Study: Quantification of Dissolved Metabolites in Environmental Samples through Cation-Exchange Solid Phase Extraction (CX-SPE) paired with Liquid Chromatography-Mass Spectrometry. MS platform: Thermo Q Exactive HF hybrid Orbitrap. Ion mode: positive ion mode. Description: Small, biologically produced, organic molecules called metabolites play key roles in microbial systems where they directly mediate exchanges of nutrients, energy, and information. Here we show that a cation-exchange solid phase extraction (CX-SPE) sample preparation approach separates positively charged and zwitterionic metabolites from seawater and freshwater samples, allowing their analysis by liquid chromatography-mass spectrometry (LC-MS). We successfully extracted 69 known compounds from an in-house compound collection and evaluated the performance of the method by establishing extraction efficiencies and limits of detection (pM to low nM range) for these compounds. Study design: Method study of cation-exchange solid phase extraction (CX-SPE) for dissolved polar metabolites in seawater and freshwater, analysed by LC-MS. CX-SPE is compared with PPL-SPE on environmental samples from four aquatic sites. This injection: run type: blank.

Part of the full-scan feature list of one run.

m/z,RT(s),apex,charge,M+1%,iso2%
141.102,607,1.3e5,-,-,-
138.066,607,1.2e5,-,-,-
177.114,607,1.2e5,-,-,-
148.087,607,1.1e5,-,-,-
129.066,607,1.1e5,-,-,-
143.118,607,1.0e5,-,-,-
139.087,607,1.0e5,-,-,-
123.092,607,1.0e5,-,-,-
157.097,607,9.8e4,-,-,-
190.108,607,9.8e4,-,-,-
180.113,607,9.8e4,-,-,-
178.109,607,9.7e4,-,-,-
165.114,608,1.8e5,-,-,-
60.058,622,4.0e5,-,-,-
60.058,629,4.3e5,-,-,-
60.058,643,4.2e5,-,-,-
60.045,663,9.5e5,-,-,-
353.056,668,1.6e6,1,11,2
375.037,668,2.5e5,1,10,-
62.061,671,3.3e5,-,-,-
60.058,673,4.0e5,-,-,-
91.030,673,2.1e5,-,-,-
60.045,675,9.7e5,-,-,-
87.092,676,1.2e6,1,4,-
73.077,676,8.4e5,1,2,-
111.092,676,4.2e5,-,-,-
85.077,676,2.2e5,-,-,-
126.103,676,2.2e5,-,-,-
114.103,676,1.8e5,-,-,-
130.098,676,1.7e5,-,-,-
103.087,676,1.7e5,-,-,-
129.102,676,1.4e5,-,-,-
102.067,676,1.4e5,-,-,-
127.087,676,1.1e5,-,-,-
113.108,676,1.1e5,-,-,-
117.066,676,1.1e5,-,-,-
144.982,687,4.6e5,-,-,-
146.980,687,2.1e5,-,-,-
112.062,717,1.0e5,-,-,-
60.058,720,4.4e5,-,-,-
130.159,722,2.0e5,-,-,-
278.903,722,1.0e5,-,-,-
91.030,729,1.8e5,-,-,-
60.058,733,4.8e5,-,-,-
216.995,753,1.0e5,-,-,-
189.005,754,2.9e5,-,-,-
173.031,755,2.4e5,-,-,-
167.023,755,1.7e5,-,-,-
130.159,757,1.8e5,-,-,-
371.187,759,1.4e5,-,-,-
377.146,760,1.4e6,-,-,-
372.190,760,1.1e6,-,-,-
376.143,760,1.8e5,-,-,-
399.128,760,1.5e5,-,-,-
60.058,762,4.7e5,-,-,-
130.159,773,1.7e5,-,-,-
62.982,782,3.0e5,-,-,-
274.910,798,9.8e4,-,-,-
72.081,819,1.9e5,-,-,-
128.954,820,1.8e6,-,-,-
60.058,826,4.5e5,-,-,-
234.918,838,1.8e5,-,-,-
91.030,838,1.6e5,-,-,-
168.946,838,1.4e5,-,-,-
144.928,841,1.8e5,-,-,-
60.058,847,4.5e5,-,-,-
179.035,848,1.4e5,-,-,-
60.058,856,4.2e5,-,-,-
164.921,878,6.5e5,-,-,-
60.058,882,5.0e5,-,-,-
142.939,883,5.8e5,-,-,-
178.123,883,1.8e5,-,-,-
270.148,884,1.4e6,1,9,6
262.888,884,4.1e5,-,-,-
284.870,884,1.7e5,-,-,-
382.837,884,1.5e5,-,-,-
215.081,884,1.4e5,-,-,-
204.913,901,1.6e5,-,-,-
60.058,946,4.6e5,-,-,-
91.030,947,1.4e5,-,-,-
60.058,984,4.9e5,-,-,-
62.061,984,2.6e5,-,-,-
60.058,1007,4.7e5,-,-,-
60.058,1015,4.9e5,-,-,-
60.058,1024,5.2e5,-,-,-
120.024,1045,1.4e5,-,-,-
60.058,1047,5.3e5,-,-,-
104.071,1053,1.4e5,-,-,-
60.058,1059,5.4e5,-,-,-
62.061,1060,1.3e5,-,-,-
198.001,1074,1.8e5,-,-,-
61.048,1088,1.5e5,-,-,-
87.092,1100,1.1e5,-,-,-
104.071,1114,1.3e5,-,-,-
60.058,1117,5.8e5,-,-,-
197.017,1125,1.1e5,-,-,-
60.058,1150,5.7e5,-,-,-
87.092,1157,1.1e5,-,-,-
120.024,1158,1.8e5,-,-,-
143.040,1171,7.6e5,-,-,-
162.009,1178,1.8e5,-,-,-
138.091,1178,1.0e5,1,11,-
97.992,1198,1.5e5,-,-,-
125.038,1201,1.5e5,-,-,-
87.092,1207,1.5e5,-,-,-
98.072,1207,1.4e5,-,-,-
179.035,1227,1.7e5,-,-,-
168.946,1243,1.5e5,-,-,-
119.040,1252,1.9e5,-,-,-
144.927,1253,1.5e5,-,-,-
60.064,1260,1.8e6,-,-,-
60.058,1260,5.6e5,-,-,-
234.918,1263,1.9e5,-,-,-
104.071,1264,1.4e5,-,-,-
124.041,1264,1.3e5,-,-,-
374.903,1267,1.1e5,-,-,-
161.050,1271,3.0e5,-,-,-
123.041,1273,1.0e6,-,-,-
125.038,1274,1.6e5,-,-,-
274.910,1274,9.6e4,-,-,-
186.944,1275,1.5e5,-,-,-
128.954,1276,1.8e6,1,1,-
164.067,1281,5.7e5,-,-,-
141.051,1281,2.6e5,-,-,-
122.006,1281,1.0e5,-,-,-
139.018,1283,1.8e5,-,-,-
87.092,1292,3.5e6,-,-,-
85.077,1292,3.2e6,-,-,-
103.087,1292,1.6e6,-,-,-
111.092,1292,1.5e6,-,-,-
126.103,1292,1.2e6,-,-,-
100.087,1292,4.4e5,-,-,-
113.108,1292,3.6e5,-,-,-
142.098,1292,3.5e5,-,-,-
117.102,1292,3.4e5,-,-,-
127.087,1292,3.3e5,-,-,-
115.087,1292,2.8e5,-,-,-
99.092,1292,2.6e5,-,-,-
89.071,1292,2.4e5,-,-,-
128.082,1292,2.4e5,-,-,-
165.114,1292,2.0e5,-,-,-
138.103,1292,1.8e5,-,-,-
129.102,1292,1.8e5,-,-,-
150.103,1292,1.6e5,-,-,-
101.108,1292,1.4e5,-,-,-
144.077,1292,1.2e5,-,-,-
114.103,1293,4.0e5,-,-,-
